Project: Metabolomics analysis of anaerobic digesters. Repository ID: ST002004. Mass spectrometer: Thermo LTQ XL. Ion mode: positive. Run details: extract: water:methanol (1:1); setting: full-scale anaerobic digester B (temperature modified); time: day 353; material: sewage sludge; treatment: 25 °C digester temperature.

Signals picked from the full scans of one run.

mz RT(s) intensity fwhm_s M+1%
424.934 695 1.2e4 5 -
299.044 695 1.2e4 9 -
60.044 696 4.3e5 39 -
615.184 696 2.7e4 18 -
331.075 696 1.5e4 6 -
342.931 696 1.1e4 12 -
192.141 697 5.2e4 13 -
325.073 698 7.5e4 15 -
180.987 698 6.5e4 11 -
148.060 698 4.1e4 9 -
268.103 698 2.2e4 20 -
80.993 698 1.5e4 10 -
268.979 698 1.1e4 9 -
269.102 698 9.8e3 5 -
428.055 699 4.9e4 26 -
510.057 699 2.6e4 30 -
104.109 699 2.4e4 4 -
595.197 699 1.6e4 25 -
348.049 699 1.2e4 11 -
551.354 699 1.2e4 11 -
198.085 699 1.0e4 5 -
611.172 700 1.3e4 9 -
288.117 701 2.1e4 37 -
483.622 701 2.0e4 43 -
64.030 701 1.9e4 31 -
192.024 701 1.7e4 10 -
64.017 702 4.2e4 6 -
471.613 702 1.9e4 21 -
277.062 702 1.4e4 20 -
165.113 702 4.4e4 27 -
308.087 702 2.4e4 18 -
286.107 702 2.4e4 14 -
308.105 702 2.2e4 9 -
216.063 702 1.6e4 6 -
242.962 703 2.3e4 47 -
309.099 704 2.1e5 129 -
300.946 704 6.7e4 44 -
391.103 704 1.6e4 22 -
464.952 704 1.5e4 13 -
105.002 704 1.3e4 11 -
262.981 705 1.1e5 126 -
81.988 705 6.9e4 47 -
382.949 705 3.5e4 20 -
144.927 705 2.2e4 28 -
188.999 705 1.8e4 13 -
311.096 705 1.4e4 14 -
164.948 705 1.4e4 8 -
443.628 705 1.3e4 5 -
218.943 706 1.4e5 25 -
346.052 706 9.1e4 55 12
148.060 706 2.8e4 18 -
78.955 706 2.4e4 18 -
375.250 706 1.7e4 15 -
594.209 706 1.2e4 5 -
214.084 706 9.1e3 8 -
310.099 707 2.3e4 22 -
65.012 707 1.8e4 13 -
406.073 708 5.7e4 37 -
62.981 709 2.7e4 13 -
164.107 709 1.8e4 11 -
140.068 709 1.5e4 17 -
392.096 709 1.0e4 6 -
156.042 709 2.7e4 18 -
286.122 709 2.5e4 15 -
302.944 709 1.2e4 11 -
287.117 710 1.6e5 41 -
158.996 710 1.5e4 4 -
391.225 710 1.1e4 5 -
268.097 711 3.7e4 35 -
391.284 711 1.1e4 6 -
593.201 712 1.1e5 125 -
609.175 712 6.6e4 23 26
326.068 712 5.9e4 14 -
220.941 712 2.4e4 11 -
105.007 712 1.6e4 30 -
104.999 712 1.4e4 17 -
153.063 712 1.3e4 14 -
367.979 712 1.1e4 5 -
121.969 713 2.9e4 10 -
458.637 713 2.6e4 21 -
82.945 713 2.4e4 9 -
195.079 714 2.8e5 16 5
233.036 714 3.3e4 15 -
212.106 714 3.2e4 19 -
120.970 714 2.0e4 8 -
255.017 714 1.4e4 14 -
64.023 714 1.3e4 5 -
551.354 714 1.1e4 5 -
134.117 714 1.0e4 6 -
435.251 715 2.0e4 8 -
386.073 715 1.3e4 26 -
217.062 716 1.1e5 17 -
239.044 716 3.1e4 13 -
214.084 716 9.9e3 4 -
82.026 716 3.4e4 10 -
321.046 717 1.1e4 10 -
286.106 718 2.3e4 12 -
289.113 719 1.5e4 29 -
363.006 719 1.2e4 4 -
80.948 720 6.7e4 25 -
